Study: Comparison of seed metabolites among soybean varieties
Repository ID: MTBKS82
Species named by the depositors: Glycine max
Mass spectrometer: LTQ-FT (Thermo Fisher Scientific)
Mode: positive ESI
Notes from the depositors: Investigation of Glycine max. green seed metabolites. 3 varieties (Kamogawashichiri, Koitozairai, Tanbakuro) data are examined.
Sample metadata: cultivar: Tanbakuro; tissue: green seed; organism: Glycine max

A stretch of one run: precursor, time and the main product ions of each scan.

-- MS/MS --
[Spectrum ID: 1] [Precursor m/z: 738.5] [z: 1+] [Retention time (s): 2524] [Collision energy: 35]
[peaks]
306.5  2; 595.5  59; 596.6  40; 597.5  100; 598.6  38; 627.4  2

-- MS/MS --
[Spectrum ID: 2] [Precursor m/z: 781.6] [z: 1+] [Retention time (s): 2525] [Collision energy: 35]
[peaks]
500.4  20; 518.4  36; 519.7  26; 520.6  23; 553.7  87; 595.5  20; 597.6  100; 645.2  32; 699.5  33; 764.1  19

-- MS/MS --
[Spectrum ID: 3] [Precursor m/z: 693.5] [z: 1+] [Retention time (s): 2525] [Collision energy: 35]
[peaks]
317.4  3; 335.4  2; 521.4  3; 595.4  100; 596.5  27; 613.7  3; 675.4  4

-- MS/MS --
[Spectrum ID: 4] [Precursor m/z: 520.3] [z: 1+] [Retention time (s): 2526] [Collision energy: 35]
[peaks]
184.1  40; 185.2  2; 502.5  100; 503.5  22

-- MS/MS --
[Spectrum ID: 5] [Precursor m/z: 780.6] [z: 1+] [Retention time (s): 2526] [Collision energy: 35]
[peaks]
500.5  69; 502.4  100; 520.5  65; 553.7  38; 599.3  31; 666.6  38; 671.4  63; 678.8  28; 761.3  39; 762.1  27

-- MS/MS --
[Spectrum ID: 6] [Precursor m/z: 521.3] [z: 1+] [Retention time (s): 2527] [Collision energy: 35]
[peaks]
184.1  47; 502.4  100; 503.4  27; 504.4  3

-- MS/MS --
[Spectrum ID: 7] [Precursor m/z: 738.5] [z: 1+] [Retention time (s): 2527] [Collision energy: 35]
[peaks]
595.5  60; 596.5  26; 597.5  100; 598.5  32

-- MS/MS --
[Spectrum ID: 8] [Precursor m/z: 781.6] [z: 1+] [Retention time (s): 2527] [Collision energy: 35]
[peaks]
500.6  41; 502.4  38; 520.3  16; 553.4  16; 554.3  31; 597.6  100; 651.5  18; 667.7  22; 762.1  15; 763.8  25

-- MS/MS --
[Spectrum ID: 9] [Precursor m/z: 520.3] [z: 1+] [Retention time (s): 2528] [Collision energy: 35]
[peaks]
184.1  41; 185.1  2; 502.5  100; 503.5  27

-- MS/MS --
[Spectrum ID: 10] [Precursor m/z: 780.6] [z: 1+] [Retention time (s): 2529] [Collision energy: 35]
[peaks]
421.1  30; 501.2  100; 502.4  89; 519.5  42; 553.7  73; 597.5  83; 667.7  61; 700.4  27; 760.2  32; 762.7  46

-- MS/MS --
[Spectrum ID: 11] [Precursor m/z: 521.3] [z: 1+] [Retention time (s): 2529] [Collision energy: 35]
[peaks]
184.1  36; 502.4  100; 503.4  28; 504.5  4

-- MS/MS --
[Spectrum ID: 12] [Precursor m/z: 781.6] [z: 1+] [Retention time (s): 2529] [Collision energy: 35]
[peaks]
453.2  8; 463.4  11; 500.5  16; 501.3  10; 502.4  21; 520.3  11; 553.3  14; 595.5  13; 597.4  100; 598.9  8

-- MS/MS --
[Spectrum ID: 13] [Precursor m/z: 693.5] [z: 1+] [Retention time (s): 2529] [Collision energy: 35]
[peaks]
317.5  4; 521.7  3; 539.5  2; 577.6  2; 595.6  100; 596.6  22; 613.5  2; 675.5  6

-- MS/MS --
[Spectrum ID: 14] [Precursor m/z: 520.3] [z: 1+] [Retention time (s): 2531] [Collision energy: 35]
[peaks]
184.1  37; 185.2  3; 502.4  100; 503.4  26

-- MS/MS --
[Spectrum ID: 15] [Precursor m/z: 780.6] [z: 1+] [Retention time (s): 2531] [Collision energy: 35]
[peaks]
500.3  90; 502.2  53; 503.1  84; 518.4  100; 520.1  75; 549.2  57; 562.5  61; 681.6  63; 713.2  60; 761.5  57

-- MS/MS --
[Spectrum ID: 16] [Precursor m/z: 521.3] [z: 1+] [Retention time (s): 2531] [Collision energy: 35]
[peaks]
184.1  41; 502.4  100; 503.4  30; 504.3  4

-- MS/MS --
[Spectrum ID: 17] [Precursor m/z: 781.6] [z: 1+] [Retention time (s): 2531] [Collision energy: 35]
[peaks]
310.1  8; 501.6  15; 506.6  8; 509.2  13; 518.3  14; 597.4  100; 667.6  10; 693.8  14; 744.3  8; 745.4  12

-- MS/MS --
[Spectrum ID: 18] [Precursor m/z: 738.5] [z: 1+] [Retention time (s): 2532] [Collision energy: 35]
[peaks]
595.5  81; 596.5  35; 597.5  100; 598.6  31; 627.5  2

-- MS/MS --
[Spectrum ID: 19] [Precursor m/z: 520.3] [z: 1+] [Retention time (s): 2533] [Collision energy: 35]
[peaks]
184.1  45; 502.4  100; 503.5  26

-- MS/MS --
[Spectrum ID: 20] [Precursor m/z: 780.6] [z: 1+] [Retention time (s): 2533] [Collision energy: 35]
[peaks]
500.3  52; 502.4  22; 554.0  100; 597.5  41; 627.5  35; 666.6  21; 667.6  39; 761.3  74; 762.4  41; 763.2  35

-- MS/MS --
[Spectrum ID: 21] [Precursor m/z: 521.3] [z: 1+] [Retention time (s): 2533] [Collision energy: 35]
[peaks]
184.2  42; 185.2  3; 502.4  100; 503.4  28; 504.5  5

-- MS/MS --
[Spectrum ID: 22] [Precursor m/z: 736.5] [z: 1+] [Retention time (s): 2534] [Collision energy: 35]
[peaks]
595.4  100; 596.6  35

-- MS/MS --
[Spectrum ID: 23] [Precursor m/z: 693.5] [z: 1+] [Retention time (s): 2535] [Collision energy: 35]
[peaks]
317.4  4; 335.3  2; 521.5  2; 577.5  4; 595.5  100; 596.5  25; 613.7  3; 614.6  2; 675.4  3

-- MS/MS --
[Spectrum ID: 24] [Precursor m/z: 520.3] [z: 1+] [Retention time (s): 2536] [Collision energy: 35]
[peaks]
184.1  42; 185.2  2; 502.4  100; 503.5  22

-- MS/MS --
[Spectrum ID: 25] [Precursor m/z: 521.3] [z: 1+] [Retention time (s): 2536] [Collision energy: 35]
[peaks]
184.1  37; 185.2  2; 502.4  100; 503.4  21; 504.5  4

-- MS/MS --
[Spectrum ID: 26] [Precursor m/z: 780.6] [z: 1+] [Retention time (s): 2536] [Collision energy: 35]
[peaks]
334.0  51; 500.4  81; 503.7  100; 520.4  48; 601.5  62; 700.6  84; 730.4  43; 760.6  45; 762.4  58; 763.3  65

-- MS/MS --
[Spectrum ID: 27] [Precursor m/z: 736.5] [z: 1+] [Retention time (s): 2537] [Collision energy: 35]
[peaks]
595.4  100; 596.4  36

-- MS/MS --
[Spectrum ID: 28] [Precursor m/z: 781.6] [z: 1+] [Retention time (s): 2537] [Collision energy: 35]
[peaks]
500.3  46; 501.7  24; 502.5  25; 519.0  19; 520.4  21; 525.6  15; 595.5  20; 597.4  100; 761.4  30; 763.4  29

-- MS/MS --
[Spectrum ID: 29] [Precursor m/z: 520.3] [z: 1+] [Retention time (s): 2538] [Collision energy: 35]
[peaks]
184.2  39; 502.4  100; 503.5  24

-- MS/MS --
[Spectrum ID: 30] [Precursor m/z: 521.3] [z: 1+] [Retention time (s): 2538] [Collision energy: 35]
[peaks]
184.1  37; 502.4  100; 503.4  25; 504.4  6

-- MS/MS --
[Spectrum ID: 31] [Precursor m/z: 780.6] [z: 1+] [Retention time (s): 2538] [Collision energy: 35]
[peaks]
500.5  100; 513.8  79; 567.1  84; 640.5  50; 651.2  67; 682.8  54; 725.8  62; 760.6  54; 761.5  90; 763.4  63

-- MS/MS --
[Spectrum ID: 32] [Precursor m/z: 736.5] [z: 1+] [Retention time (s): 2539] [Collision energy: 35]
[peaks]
595.4  100; 596.5  34

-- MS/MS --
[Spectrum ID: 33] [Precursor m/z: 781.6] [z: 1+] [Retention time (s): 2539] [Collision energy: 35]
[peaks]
502.2  17; 518.4  10; 520.3  18; 553.7  29; 595.7  10; 597.5  100; 623.6  9; 667.7  11; 744.1  9; 762.3  13

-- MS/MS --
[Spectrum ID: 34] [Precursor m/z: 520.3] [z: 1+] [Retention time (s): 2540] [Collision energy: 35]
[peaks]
184.1  37; 185.1  3; 502.4  100; 503.5  26

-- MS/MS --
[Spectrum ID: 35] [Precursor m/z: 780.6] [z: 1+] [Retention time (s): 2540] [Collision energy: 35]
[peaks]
500.5  72; 502.5  79; 518.4  69; 520.6  58; 553.4  93; 589.4  66; 597.6  48; 631.8  78; 667.4  100; 761.4  54

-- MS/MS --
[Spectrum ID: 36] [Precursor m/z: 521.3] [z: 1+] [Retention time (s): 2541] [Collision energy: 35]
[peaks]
184.1  37; 185.2  2; 502.4  100; 503.4  20; 504.3  3

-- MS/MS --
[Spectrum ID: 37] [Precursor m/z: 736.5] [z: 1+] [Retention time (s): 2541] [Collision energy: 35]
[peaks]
595.4  100; 596.6  39

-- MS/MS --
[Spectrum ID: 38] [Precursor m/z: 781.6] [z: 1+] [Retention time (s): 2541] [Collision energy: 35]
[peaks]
500.4  26; 501.5  16; 502.4  54; 553.4  20; 555.2  22; 597.5  100; 607.6  15; 761.5  13; 762.6  31; 764.1  17

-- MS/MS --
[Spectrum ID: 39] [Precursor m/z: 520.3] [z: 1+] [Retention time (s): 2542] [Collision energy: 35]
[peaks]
184.1  38; 185.2  2; 502.5  100; 503.5  24

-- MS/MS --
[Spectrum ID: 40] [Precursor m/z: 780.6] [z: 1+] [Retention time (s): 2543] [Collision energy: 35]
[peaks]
487.3  40; 500.5  82; 502.4  100; 589.6  60; 597.5  74; 649.3  37; 666.4  67; 667.7  87; 730.7  44; 760.4  52

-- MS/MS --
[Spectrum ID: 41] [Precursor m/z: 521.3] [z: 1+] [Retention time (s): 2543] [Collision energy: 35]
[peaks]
184.2  43; 502.4  100; 503.4  27; 504.5  4

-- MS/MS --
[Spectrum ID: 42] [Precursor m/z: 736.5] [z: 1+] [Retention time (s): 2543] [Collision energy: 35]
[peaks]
595.5  100; 596.5  37

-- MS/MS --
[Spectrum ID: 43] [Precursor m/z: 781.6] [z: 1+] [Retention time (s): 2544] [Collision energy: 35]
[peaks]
315.4  7; 500.3  36; 502.5  8; 518.4  8; 519.7  13; 595.7  9; 597.5  100; 669.4  7; 707.9  7; 762.5  9

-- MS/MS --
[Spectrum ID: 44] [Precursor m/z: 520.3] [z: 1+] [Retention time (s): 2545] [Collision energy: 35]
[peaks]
184.1  40; 502.4  100; 503.4  27

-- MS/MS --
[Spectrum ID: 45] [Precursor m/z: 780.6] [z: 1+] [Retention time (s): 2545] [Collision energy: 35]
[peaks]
403.5  62; 500.5  48; 518.3  44; 520.4  96; 521.5  45; 597.4  100; 598.5  39; 650.6  65; 709.1  52; 760.2  41

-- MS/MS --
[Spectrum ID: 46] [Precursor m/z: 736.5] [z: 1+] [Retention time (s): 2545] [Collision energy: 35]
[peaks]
595.5  100; 596.5  37

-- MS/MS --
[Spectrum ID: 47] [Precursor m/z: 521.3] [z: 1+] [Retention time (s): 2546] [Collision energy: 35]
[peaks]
184.2  38; 502.4  100; 503.4  27; 504.4  4

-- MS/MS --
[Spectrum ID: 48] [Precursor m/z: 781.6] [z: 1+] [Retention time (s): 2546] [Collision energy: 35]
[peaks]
337.4  21; 502.3  24; 503.7  19; 520.4  35; 553.4  80; 554.1  65; 597.4  100; 641.6  24; 668.4  22; 763.2  52

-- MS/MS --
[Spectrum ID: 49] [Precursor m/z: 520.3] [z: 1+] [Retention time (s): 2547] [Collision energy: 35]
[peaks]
184.2  41; 185.3  2; 502.4  100; 503.4  23

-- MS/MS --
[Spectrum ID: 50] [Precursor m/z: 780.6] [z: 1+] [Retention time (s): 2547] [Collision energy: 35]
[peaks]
332.3  47; 378.3  76; 500.4  100; 553.4  71; 617.4  43; 637.6  47; 663.8  61; 677.7  54; 683.5  52; 760.7  86

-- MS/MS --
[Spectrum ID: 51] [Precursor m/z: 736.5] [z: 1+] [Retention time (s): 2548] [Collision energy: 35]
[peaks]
595.5  100; 596.5  38

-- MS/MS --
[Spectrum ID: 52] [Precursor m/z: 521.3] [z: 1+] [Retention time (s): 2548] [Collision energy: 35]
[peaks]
184.1  41; 185.1  3; 502.4  100; 503.4  29; 504.5  4

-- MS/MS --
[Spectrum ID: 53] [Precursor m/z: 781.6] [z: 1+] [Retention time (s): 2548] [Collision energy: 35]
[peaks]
500.4  23; 502.5  21; 518.5  13; 553.7  33; 584.3  13; 597.6  100; 607.3  16; 670.5  15; 693.3  21; 763.3  22

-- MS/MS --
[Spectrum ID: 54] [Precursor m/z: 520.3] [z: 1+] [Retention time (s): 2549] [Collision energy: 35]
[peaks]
184.1  47; 502.4  100; 503.4  24

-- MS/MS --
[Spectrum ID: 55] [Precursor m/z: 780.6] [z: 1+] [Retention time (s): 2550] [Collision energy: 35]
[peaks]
500.3  60; 502.4  73; 518.2  38; 520.3  100; 593.8  26; 667.6  39; 681.5  45; 700.5  25; 720.3  22; 762.5  35

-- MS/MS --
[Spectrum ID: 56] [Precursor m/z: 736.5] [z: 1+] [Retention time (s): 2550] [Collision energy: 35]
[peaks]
595.4  100; 596.6  34

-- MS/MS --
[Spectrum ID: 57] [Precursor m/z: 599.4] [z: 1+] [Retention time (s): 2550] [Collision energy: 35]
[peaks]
203.2  17; 221.1  100; 222.2  16; 247.2  15; 299.3  18; 365.2  10; 391.3  29; 427.4  29; 507.3  39; 581.5  25

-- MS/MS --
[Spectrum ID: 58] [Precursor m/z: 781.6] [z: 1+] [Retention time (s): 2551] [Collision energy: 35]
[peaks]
500.3  21; 554.0  44; 554.7  17; 597.6  100; 634.0  16; 644.2  15; 667.4  17; 723.6  16; 736.1  17; 762.9  15

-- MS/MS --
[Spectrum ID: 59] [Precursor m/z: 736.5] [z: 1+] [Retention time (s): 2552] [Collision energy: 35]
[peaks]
595.5  100; 596.5  35

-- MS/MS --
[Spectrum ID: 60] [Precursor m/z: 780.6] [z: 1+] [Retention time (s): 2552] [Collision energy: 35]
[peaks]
467.4  47; 500.5  100; 501.4  53; 502.5  31; 547.5  29; 553.5  52; 668.8  60; 737.8  26; 761.7  65; 763.2  25
